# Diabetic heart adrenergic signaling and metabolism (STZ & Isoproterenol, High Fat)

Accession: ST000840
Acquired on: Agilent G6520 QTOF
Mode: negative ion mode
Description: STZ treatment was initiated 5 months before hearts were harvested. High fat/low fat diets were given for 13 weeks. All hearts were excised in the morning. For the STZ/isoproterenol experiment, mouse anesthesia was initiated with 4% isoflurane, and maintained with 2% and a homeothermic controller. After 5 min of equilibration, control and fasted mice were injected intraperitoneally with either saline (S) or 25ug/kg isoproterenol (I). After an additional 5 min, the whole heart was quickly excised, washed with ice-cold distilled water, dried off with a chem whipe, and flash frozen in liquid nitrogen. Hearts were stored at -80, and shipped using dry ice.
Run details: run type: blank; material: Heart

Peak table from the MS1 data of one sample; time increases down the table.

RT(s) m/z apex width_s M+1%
1647 580.306 1.7e3 8 -
1647 485.064 1.6e3 16 35
1648 427.121 2.9e3 13 -
1651 615.224 4.6e3 14 40
1651 409.219 3.6e3 11 20
1652 554.323 2.2e3 10 -
1652 194.901 1.9e3 7 -
1652 530.281 1.9e3 10 52
1653 269.236 2.0e3 10 -
1653 433.275 1.4e3 21 -
1654 465.108 2.7e3 8 -
1656 291.072 1.7e3 39 -
1657 828.961 1.7e3 285 -
1657 600.220 1.4e3 14 -
1660 561.467 5.9e3 53 -
1660 194.901 2.6e3 20 -
1666 396.024 3.6e3 14 23
1666 562.470 2.5e3 45 -
1668 471.244 1.4e3 44 33
1671 515.133 5.0e3 15 42
1671 479.156 2.9e3 21 49
1674 713.161 2.0e3 21 71
1675 584.335 2.2e3 16 48
1676 437.251 1.4e3 13 -
1680 790.522 1.4e3 18 -
1682 465.283 1.6e3 18 -
1686 793.530 1.3e3 13 -
1692 483.245 1.4e3 40 50
1693 194.900 2.3e3 14 -
1699 789.577 1.7e3 106 -
1699 332.256 1.4e3 35 -
1700 563.481 1.5e3 96 -
1705 679.133 2.2e3 25 54
1706 645.482 1.4e3 112 -
1708 194.896 1.8e3 6 -
1712 644.479 3.0e3 115 -
1715 332.255 1.6e3 31 -
1717 791.556 3.1e3 119 -
1719 331.253 5.8e3 67 -
1720 367.228 2.7e3 38 28
